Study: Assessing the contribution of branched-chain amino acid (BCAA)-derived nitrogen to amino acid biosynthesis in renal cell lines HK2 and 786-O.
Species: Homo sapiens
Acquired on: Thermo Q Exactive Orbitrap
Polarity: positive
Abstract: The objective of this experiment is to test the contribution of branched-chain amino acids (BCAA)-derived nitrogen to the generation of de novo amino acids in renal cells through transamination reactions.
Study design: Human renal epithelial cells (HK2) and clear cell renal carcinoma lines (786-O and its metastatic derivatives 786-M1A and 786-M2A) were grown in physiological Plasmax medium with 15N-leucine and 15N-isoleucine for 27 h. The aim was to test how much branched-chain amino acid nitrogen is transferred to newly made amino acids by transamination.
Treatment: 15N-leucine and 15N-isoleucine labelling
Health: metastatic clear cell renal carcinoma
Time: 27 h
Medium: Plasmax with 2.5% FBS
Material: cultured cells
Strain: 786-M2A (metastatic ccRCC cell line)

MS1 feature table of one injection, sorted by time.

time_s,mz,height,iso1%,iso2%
798,571.996,1.7e5,-,-
798,525.027,1.4e5,-,-
798,168.068,8.8e4,-,-
799,621.939,7.2e5,69,-
800,622.189,9.0e5,-,-
800,713.144,1.3e5,-,-
800,173.092,1.1e5,-,-
801,621.316,6.9e5,-,-
801,212.126,2.1e5,-,-
801,530.983,9.9e4,-,-
801,375.222,9.3e4,-,-
801,237.169,8.4e4,-,-
803,248.090,1.2e5,-,-
804,98.984,7.2e5,-,-
804,570.997,3.5e5,-,-
804,188.115,1.9e5,-,-
804,100.039,1.1e5,-,-
804,114.055,9.4e4,-,-
804,129.077,8.5e4,-,-
804,344.226,8.4e4,-,-
805,711.501,3.7e5,-,-
805,212.064,1.7e5,-,-
807,88.075,7.9e5,-,-
807,529.969,2.0e5,-,-
807,404.024,1.1e5,-,-
807,712.573,8.8e4,-,-
808,247.093,4.2e5,-,-
808,127.111,9.1e4,-,-
808,383.216,8.4e4,-,-
809,88.050,1.0e5,-,-
812,665.402,1.3e5,-,-
812,302.146,1.1e5,-,-
812,297.915,8.6e4,-,-
813,315.157,1.5e5,-,-
813,665.470,1.3e5,-,-
813,712.361,1.2e5,-,-
813,246.133,9.5e4,-,-
813,235.153,9.3e4,-,-
814,606.082,1.1e5,-,-
814,143.106,1.1e5,-,-
814,444.030,9.0e4,-,-
815,215.015,2.5e5,-,-
815,233.654,1.2e5,-,-
815,129.102,9.1e4,-,-
815,247.165,8.5e4,-,-
817,98.984,7.3e5,-,-
817,137.058,6.8e5,-,-
817,110.071,1.3e5,-,-
817,146.081,1.0e5,-,-
817,252.003,9.7e4,-,-
817,174.112,8.9e4,-,-
817,705.794,8.3e4,-,-
818,712.716,1.7e5,73,-
818,205.154,1.2e5,-,-
818,364.701,8.9e4,-,-
818,512.414,8.4e4,-,-
819,188.127,9.8e4,-,-
822,284.196,1.2e5,-,-
822,714.808,1.1e5,-,-
822,275.103,1.1e5,-,-
822,228.122,1.0e5,-,-
822,430.070,9.5e4,-,-
822,170.128,9.2e4,-,-
823,399.143,2.1e5,-,-
823,714.643,1.1e5,-,-
823,319.897,8.7e4,-,-
823,181.122,8.7e4,-,-
824,152.128,1.1e5,-,-
824,348.989,9.6e4,-,-
824,153.090,9.1e4,-,-
824,166.064,9.0e4,-,-
824,350.986,9.0e4,-,-
824,147.080,8.8e4,-,-
825,156.076,5.1e5,-,-
825,715.720,3.4e5,-,-
825,714.890,2.1e5,-,-
825,711.787,1.6e5,-,-
825,348.027,1.3e5,-,-
825,189.123,1.2e5,-,-
825,147.168,1.0e5,-,-
825,405.198,9.7e4,-,-
825,176.988,9.5e4,-,-
827,98.984,8.3e5,-,-
827,277.094,1.5e5,-,-
828,93.056,3.3e5,-,-
828,715.471,2.9e5,-,-
828,715.637,2.7e5,-,-
828,262.123,1.9e5,-,-
828,136.939,1.4e5,-,-
828,215.124,1.2e5,-,-
829,111.066,1.2e6,-,-
829,712.788,2.3e5,-,-
829,101.107,2.0e5,-,-
830,320.242,2.8e5,-,-
830,88.112,2.7e5,-,-
830,716.470,2.7e5,-,-
830,284.888,1.8e5,-,-
830,310.206,8.7e4,-,-
832,484.974,5.2e5,-,-
832,714.724,4.7e5,-,-
832,110.060,3.2e5,-,-
832,706.648,2.9e5,-,-
832,108.080,2.6e5,-,-
832,227.102,1.7e5,-,-
832,122.047,9.4e4,-,-
833,149.023,1.0e6,-,-
833,298.186,8.3e5,-,-
833,179.128,7.8e5,-,-
833,156.138,3.8e5,-,-
833,709.645,3.4e5,-,-
833,332.184,3.3e5,-,-
833,89.071,2.9e5,-,-
833,251.174,2.2e5,-,-
833,134.117,2.1e5,-,-
833,711.860,2.0e5,-,-
833,370.243,1.9e5,-,-
833,220.169,1.7e5,-,-
833,188.211,1.1e5,-,-
833,424.101,1.0e5,-,-
834,714.639,3.5e5,-,-
834,151.096,2.8e5,-,-
834,716.553,2.8e5,-,-
834,712.219,2.7e5,-,-
834,133.075,2.1e5,-,-
834,619.317,1.8e5,-,-
834,119.060,1.1e5,-,-
835,137.079,1.1e6,-,-
835,502.000,8.4e5,33,-
835,137.090,7.7e5,-,-
835,621.442,7.5e5,-,-
835,715.887,6.4e5,50,-
835,622.063,5.5e5,-,-
835,714.554,5.0e5,-,-
835,660.820,3.3e5,-,-
835,250.037,2.9e5,-,-
835,660.897,2.1e5,-,-
835,138.055,1.9e5,-,-
835,144.978,1.1e5,-,-
837,94.065,1.0e6,-,-
837,88.075,9.1e5,-,-
837,93.056,6.4e5,-,-
837,715.802,5.3e5,117,-
837,137.098,3.8e5,-,-
837,137.044,3.7e5,-,-
837,106.028,2.7e5,-,-
837,202.179,2.3e5,-,-
837,78.033,1.4e5,-,-
838,138.077,1.1e6,-,-
838,137.113,9.9e5,-,-
838,357.248,8.0e5,-,-
838,98.983,7.1e5,-,-
838,715.969,6.0e5,70,-
838,137.092,5.1e5,-,-
838,712.147,1.9e5,-,-
838,147.076,1.4e5,-,-
838,92.048,1.0e5,-,-
838,125.090,9.5e4,-,-
839,716.052,6.6e5,-,-
839,137.045,3.7e5,-,-
839,137.028,3.6e5,-,-
839,661.050,3.4e5,-,-
839,217.949,2.3e5,-,-
839,125.037,1.8e5,-,-
840,137.115,1.0e6,-,-
840,716.218,9.4e5,-,-
840,617.945,2.9e5,87,-
840,239.148,2.1e5,-,-
840,151.111,1.7e5,-,-
842,710.502,5.1e5,-,-
842,405.008,2.5e5,-,-
842,422.034,1.9e5,-,-
842,257.148,1.2e5,-,-
842,240.170,1.2e5,-,-
843,137.114,7.0e5,-,-
843,598.066,6.8e5,25,-
843,715.718,3.8e5,-,-
843,621.691,2.9e5,-,-
843,706.223,2.6e5,-,-
843,712.860,2.3e5,-,-
843,350.986,2.1e5,-,-
843,85.051,1.5e5,-,-
843,188.212,1.2e5,-,-
844,235.079,4.1e5,-,-
844,618.444,3.1e5,-,-
844,232.190,3.0e5,-,-
844,618.195,2.7e5,-,-
844,399.143,2.3e5,-,-
844,714.889,2.1e5,-,-
844,603.020,1.8e5,-,-
844,193.094,1.5e5,-,-
844,711.644,1.2e5,-,-
844,358.252,1.0e5,-,-
846,715.471,1.8e5,-,-
846,405.198,1.6e5,-,-
846,711.933,1.5e5,-,-
846,684.199,1.1e5,-,-
846,150.037,1.1e5,-,-
846,134.117,1.0e5,-,-
846,165.113,9.8e4,-,-
847,716.469,3.7e5,-,-
847,155.117,1.2e5,-,-
847,145.097,9.4e4,-,-
847,205.085,8.7e4,-,-
848,715.887,5.3e5,45,-
848,212.105,2.0e5,-,-
848,284.196,1.3e5,-,-
848,260.010,1.3e5,-,-
848,280.162,1.3e5,-,-
848,335.156,1.3e5,-,-
848,146.081,1.1e5,-,-
848,526.429,9.6e4,-,-
848,380.335,9.6e4,-,-
848,315.157,9.3e4,-,-
848,306.869,9.1e4,-,-
848,235.168,9.0e4,-,-
849,98.983,6.7e5,-,-
849,711.501,1.5e5,-,-
849,712.644,1.1e5,-,-
849,302.146,9.1e4,-,-
851,171.149,5.9e5,-,-
851,711.358,2.4e5,-,-
851,243.157,2.3e5,-,-
851,196.080,2.2e5,-,-
851,661.125,1.9e5,-,-
851,198.185,1.4e5,-,-
851,215.023,1.1e5,-,-
851,114.127,1.0e5,-,-
851,235.153,9.7e4,-,-
851,261.241,9.1e4,-,-
851,228.268,8.8e4,-,-
852,139.049,1.7e5,-,-
852,706.079,9.9e4,-,-
852,150.127,8.3e4,-,-
853,712.788,1.7e5,-,-
853,260.185,9.9e4,-,-
853,261.159,8.9e4,-,-
855,213.159,8.5e4,-,-
856,714.805,1.1e5,-,-
856,413.264,9.0e4,-,-
856,153.090,8.8e4,-,-
856,350.325,8.7e4,-,-
856,203.006,8.3e4,-,-
857,319.897,9.6e4,-,-
859,83.060,9.4e5,-,-
859,115.086,6.9e5,-,-
859,117.067,1.4e5,-,-
859,304.211,9.3e4,-,-
860,424.361,1.0e5,-,-
861,255.096,4.5e5,15,-
861,164.929,3.4e5,-,-
861,134.094,3.0e5,-,-
863,137.059,8.2e5,-,-
863,166.097,1.2e5,-,-
865,483.990,3.1e5,-,-
865,712.075,1.5e5,-,-
865,186.123,8.9e4,-,-
868,172.132,1.3e5,-,-
869,98.984,8.6e5,-,-
869,189.134,1.7e5,-,-
869,139.050,1.4e5,-,-
869,712.930,1.0e5,-,-
869,155.046,9.5e4,-,-
869,232.165,8.5e4,-,-
870,81.044,9.1e4,-,-
870,114.055,8.6e4,-,-
872,101.071,9.2e5,-,-
872,341.879,1.0e5,-,-
873,175.143,3.0e5,-,-
873,237.195,1.2e5,-,-
875,98.984,7.8e5,-,-
875,310.234,2.6e5,-,-
877,129.127,1.5e5,-,-
877,618.071,1.1e5,-,-
878,706.509,1.5e5,-,-
879,155.117,9.7e4,-,-
879,144.065,8.4e4,-,-
881,250.050,7.1e5,8,9
881,236.072,2.6e5,-,-
881,555.144,2.3e5,-,-
881,622.439,1.6e5,-,-
881,345.054,1.4e5,-,-
881,275.103,1.2e5,-,-
881,148.096,1.2e5,-,-
881,276.070,9.3e4,-,-
881,468.388,9.2e4,-,-
882,344.057,7.2e5,-,-
882,323.072,6.3e5,13,-
882,112.050,6.2e5,-,-
882,304.065,3.3e5,-,-
882,88.050,9.9e4,-,-
882,250.987,9.1e4,-,-
882,212.062,9.0e4,-,-
883,216.066,5.8e5,10,-
883,621.691,9.0e4,-,-
885,619.069,1.9e5,-,-
885,168.122,1.0e5,-,-
885,216.018,8.4e4,-,-
885,383.216,8.4e4,-,-
886,216.631,2.5e5,-,-
886,139.050,1.5e5,-,-
886,611.182,1.0e5,-,-
886,111.055,8.8e4,-,-
887,238.897,1.7e5,-,-
887,173.091,9.3e4,-,-
889,275.207,1.5e5,-,-
889,706.365,1.1e5,-,-
889,706.222,1.0e5,-,-
891,98.984,8.2e5,-,-
893,239.931,1.4e5,-,-
893,180.101,9.0e4,-,-
894,715.802,1.2e5,-,-
894,622.563,8.3e4,-,-
895,622.438,1.0e5,-,-
895,233.149,1.0e5,-,-
895,204.922,9.2e4,-,-
896,706.791,1.3e5,-,-
898,212.126,1.2e5,-,-
898,111.044,9.0e4,-,-
899,188.175,3.3e5,-,-
899,207.158,1.1e5,-,-
900,280.163,1.3e5,-,-
900,622.314,1.3e5,-,-
900,706.079,8.9e4,-,-
902,487.212,1.3e5,-,-
902,618.320,1.1e5,-,-
902,129.077,9.5e4,-,-
902,570.455,9.1e4,-,-
903,428.035,1.8e5,-,-
903,260.221,1.4e5,-,-
903,139.050,1.2e5,-,-
904,124.041,1.0e5,-,-
904,707.505,8.3e4,-,-
910,139.050,1.4e5,-,-
911,212.062,1.1e5,-,-
912,523.996,1.6e5,-,-
914,212.084,2.0e5,-,-
914,715.803,9.7e4,-,-
914,216.018,8.7e4,-,-
915,358.199,3.1e5,-,-
915,169.094,3.0e5,-,-
915,619.318,1.2e5,-,-
916,129.102,2.0e5,-,-
916,212.103,1.7e5,-,-
916,205.085,8.7e4,-,-
917,160.180,2.3e5,-,-
917,84.080,2.1e5,-,-
917,147.162,1.4e5,-,-
917,167.106,1.1e5,-,-
917,198.112,9.7e4,-,-
917,290.185,9.0e4,-,-
919,212.084,1.7e5,-,-
920,128.143,8.6e4,-,-
920,189.123,8.4e4,-,-
923,128.070,3.4e5,-,-
925,622.064,1.5e5,-,-
925,621.814,1.1e5,-,-
925,706.649,1.0e5,-,-
926,715.970,1.1e5,-,-
926,134.081,1.0e5,-,-
928,260.879,1.6e5,-,-
928,156.101,1.1e5,-,-
929,98.984,7.8e5,-,-
929,706.792,1.0e5,-,-
930,158.173,1.5e5,-,-
930,139.050,1.4e5,-,-
930,109.064,9.6e4,-,-
933,618.071,1.2e5,-,-
933,622.314,9.9e4,-,-
934,621.440,1.4e5,72,-
936,256.165,2.1e5,-,-
936,137.079,8.5e4,-,-
937,140.021,1.6e5,-,-
937,242.157,1.4e5,-,-
937,264.158,1.3e5,-,-
937,707.363,1.2e5,-,-
937,176.989,9.6e4,-,-
937,327.026,9.0e4,-,-
938,98.984,8.6e5,-,-
938,320.242,2.5e5,-,-
938,176.115,2.2e5,-,-
938,283.164,1.1e5,-,-
938,132.101,1.1e5,-,-
939,228.122,8.3e4,-,-
941,164.066,7.9e5,-,-
941,279.158,5.6e5,-,-
941,212.063,9.2e4,-,-
942,252.162,2.7e5,30,-
943,617.820,1.1e5,-,-
943,115.075,8.8e4,-,-
946,100.039,1.1e5,-,-
946,621.691,9.8e4,-,-
946,621.317,9.6e4,-,-
946,210.169,8.3e4,-,-
947,127.086,1.4e5,-,-
947,252.002,9.2e4,-,-
949,277.198,2.1e5,-,-
949,139.050,1.4e5,-,-
949,176.091,8.6e4,-,-
950,189.134,7.1e5,9,-
950,247.226,9.7e4,-,-
